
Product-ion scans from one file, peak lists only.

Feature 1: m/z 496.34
125.000, 11%
184.074, 100%
313.275, 3%
478.330, 10%
496.341, 76%
